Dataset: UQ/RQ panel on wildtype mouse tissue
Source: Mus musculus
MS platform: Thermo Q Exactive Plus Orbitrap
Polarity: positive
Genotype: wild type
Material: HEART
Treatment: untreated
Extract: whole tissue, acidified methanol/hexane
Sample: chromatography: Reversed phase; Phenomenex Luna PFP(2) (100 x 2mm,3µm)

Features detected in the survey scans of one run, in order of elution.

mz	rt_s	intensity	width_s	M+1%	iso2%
685.203	335	1.1e4	12	-	-
931.680	335	2.2e4	20	40	-
810.566	335	1.8e4	13	-	-
908.670	335	1.8e4	9	-	-
757.454	335	1.7e4	10	-	-
649.434	335	1.7e4	5	-	-
751.514	335	1.4e4	17	-	-
901.697	335	1.4e4	6	-	-
785.598	335	1.3e4	9	-	-
830.642	335	1.2e4	11	-	-
683.435	335	1.2e4	18	-	-
787.607	335	1.2e4	20	-	-
762.559	335	1.1e4	12	-	-
936.714	336	2.5e4	33	-	-
643.364	336	2.4e4	18	-	-
788.626	336	1.3e4	43	-	-
811.607	336	1.3e4	9	-	-
801.610	336	1.2e4	6	-	-
973.779	336	1.1e4	6	-	-
879.600	336	2.1e4	6	-	-
887.706	336	2.0e4	21	-	-
929.695	336	1.3e4	4	-	-
774.581	336	1.3e4	38	-	-
892.690	336	1.2e4	5	-	-
746.558	336	1.1e4	25	-	-
666.455	336	1.1e4	8	-	-
872.750	337	2.3e4	11	-	-
940.764	337	1.6e4	10	-	-
857.652	337	1.5e4	4	-	-
934.682	337	1.5e4	5	-	-
647.476	337	1.4e4	10	-	-
861.607	337	1.2e4	4	-	-
689.521	337	1.2e4	2	-	-
799.586	337	1.1e4	20	-	-
914.747	338	2.4e4	4	-	-
905.640	338	2.0e4	17	-	-
786.603	338	1.5e4	14	-	-
770.615	338	1.4e4	12	-	-
731.551	338	1.1e4	12	-	-
635.465	338	1.7e4	6	-	-
672.532	339	2.5e4	242	-	-
929.751	339	1.6e4	5	-	-
866.780	339	1.3e4	11	-	-
652.658	339	1.6e4	7	46	-
918.825	339	1.4e4	7	-	-
638.649	339	1.3e4	26	-	-
954.738	339	1.2e4	8	86	-
914.761	340	2.5e4	6	-	-
888.775	340	2.3e4	11	-	-
886.706	340	2.3e4	17	-	-
889.641	340	2.1e4	6	-	-
892.807	340	1.8e4	10	-	-
940.749	340	1.6e4	7	-	-
814.657	340	1.6e4	7	-	-
649.422	341	2.0e4	11	-	-
687.383	341	2.0e4	15	-	-
836.573	341	1.6e4	9	85	-
880.596	341	1.6e4	9	-	-
693.456	341	1.5e4	6	-	-
707.476	341	1.3e4	20	-	-
788.639	341	1.3e4	7	-	-
796.668	341	1.2e4	6	-	-
916.799	341	2.0e4	6	-	-
973.807	341	2.0e4	5	-	-
635.460	341	1.6e4	4	-	-
842.696	341	1.3e4	6	-	-
657.514	341	1.1e4	10	-	-
642.508	342	1.8e4	56	-	-
623.505	342	1.6e4	9	-	-
723.502	342	1.5e4	8	-	-
767.527	342	1.5e4	31	-	-
864.780	343	2.3e4	9	-	-
998.818	343	1.9e4	7	-	-
704.517	343	1.4e4	32	-	-
873.700	343	1.2e4	3	-	-
649.434	343	1.8e4	9	-	-
665.583	344	1.7e4	7	39	-
917.681	345	2.4e4	7	-	-
633.444	345	1.3e4	6	-	-
635.451	346	1.5e4	3	-	-
661.497	346	1.3e4	7	-	-
934.706	346	1.2e4	7	-	-
699.408	346	1.6e4	9	-	-
905.635	347	1.8e4	25	-	-
843.710	347	1.7e4	7	-	-
670.421	347	1.5e4	39	-	-
792.578	347	1.8e4	11	-	-
687.384	347	1.5e4	11	-	-
974.804	348	1.7e4	6	-	-
949.821	348	1.5e4	7	-	-
673.517	348	1.2e4	5	-	-
957.712	348	1.1e4	9	-	-
650.436	348	1.1e4	36	-	-
808.622	349	2.1e4	6	-	-
914.733	349	1.7e4	12	-	-
819.598	349	1.7e4	15	68	-
929.753	349	2.0e4	4	66	-
983.679	349	1.7e4	7	66	-
602.523	349	1.3e4	7	-	-
945.219	349	1.2e4	4	80	-
864.765	349	1.1e4	9	-	-
724.453	349	1.1e4	4	-	-
803.599	349	1.1e4	4	-	-
889.662	350	2.8e4	12	-	-
944.696	350	2.8e4	10	92	-
977.756	350	2.7e4	12	73	38
868.726	350	2.1e4	6	-	-
693.467	350	2.0e4	17	48	-
796.540	350	1.7e4	39	-	-
699.399	350	1.6e4	13	-	-
698.436	350	1.4e4	3	-	-
705.509	350	1.2e4	17	-	-
845.613	350	1.1e4	4	-	-
727.456	351	1.5e4	18	-	-
788.634	351	1.5e4	6	-	-
890.635	351	1.3e4	9	-	-
880.613	351	1.2e4	12	-	-
758.573	351	1.1e4	15	-	-
621.630	351	1.3e4	12	47	-
639.410	352	1.1e4	10	-	-
761.578	352	1.1e4	4	-	-
998.826	352	1.4e4	9	54	-
819.588	352	1.1e4	2	-	-
642.516	353	1.8e4	10	-	-
611.621	353	1.2e4	5	-	-
633.447	353	1.1e4	6	-	-
723.510	354	1.5e4	10	-	-
797.656	354	1.4e4	7	-	-
857.658	354	1.4e4	9	-	-
877.712	354	1.2e4	3	-	-
661.497	354	1.2e4	6	-	-
748.539	354	1.1e4	12	-	-
757.459	355	1.7e4	18	-	-
880.765	355	1.2e4	7	-	-
846.618	355	1.1e4	32	-	-
649.429	355	2.3e4	23	-	-
914.736	355	1.9e4	54	-	-
931.681	355	1.8e4	5	51	-
619.433	355	1.8e4	8	-	-
882.663	355	1.7e4	25	-	-
819.599	355	1.6e4	3	-	-
968.697	355	1.4e4	4	-	-
837.587	355	1.3e4	16	-	-
830.644	355	1.3e4	8	-	-
622.414	355	1.1e4	9	-	-
839.652	356	2.5e4	6	-	-
849.704	356	2.2e4	7	72	-
959.687	356	2.2e4	7	-	-
840.666	356	2.1e4	10	-	-
872.765	356	2.0e4	5	-	-
961.708	356	1.8e4	4	-	-
823.691	356	1.5e4	4	-	-
900.778	356	1.4e4	5	-	-
928.730	357	2.8e4	18	-	-
941.707	357	2.5e4	7	-	-
813.639	357	1.7e4	6	-	-
842.679	357	1.4e4	26	-	-
814.649	357	2.0e4	8	-	-
855.631	357	1.4e4	6	-	-
787.622	357	1.3e4	5	-	-
845.736	357	1.1e4	5	-	-
770.618	357	1.1e4	6	-	-
796.653	358	1.3e4	9	-	-
771.644	359	2.5e4	7	75	-
872.774	359	2.0e4	8	-	-
858.674	360	1.9e4	12	-	-
881.641	360	1.7e4	3	-	-
998.810	360	1.5e4	4	-	-
726.465	360	1.5e4	17	-	-
730.561	360	1.3e4	22	-	-
687.399	360	1.3e4	12	-	-
936.713	360	2.1e4	17	-	-
941.722	360	2.0e4	14	-	-
841.674	360	1.9e4	22	-	-
693.457	360	1.7e4	20	-	-
714.585	360	1.5e4	10	62	-
942.712	360	1.3e4	7	-	-
857.669	360	1.2e4	4	-	-
626.577	360	1.2e4	5	-	-
714.446	360	1.2e4	55	-	-
785.587	360	1.1e4	4	-	-
605.413	361	2.2e4	44	-	-
619.427	361	2.0e4	82	-	-
879.591	361	2.0e4	7	-	-
972.759	361	1.9e4	5	56	-
863.615	361	1.8e4	9	46	-
647.476	361	1.8e4	18	-	-
677.472	361	1.8e4	63	-	-
793.589	361	1.7e4	18	-	-
687.385	361	1.7e4	11	-	-
701.399	361	1.6e4	5	-	-
930.721	361	1.4e4	8	-	-
721.495	361	1.3e4	28	-	-
704.516	361	1.3e4	60	-	-
707.475	361	1.2e4	18	-	-
648.463	361	1.1e4	5	-	-
993.704	362	1.3e4	7	-	-
645.510	362	1.2e4	6	-	-
665.586	362	1.5e4	14	-	-
808.666	362	1.5e4	6	-	-
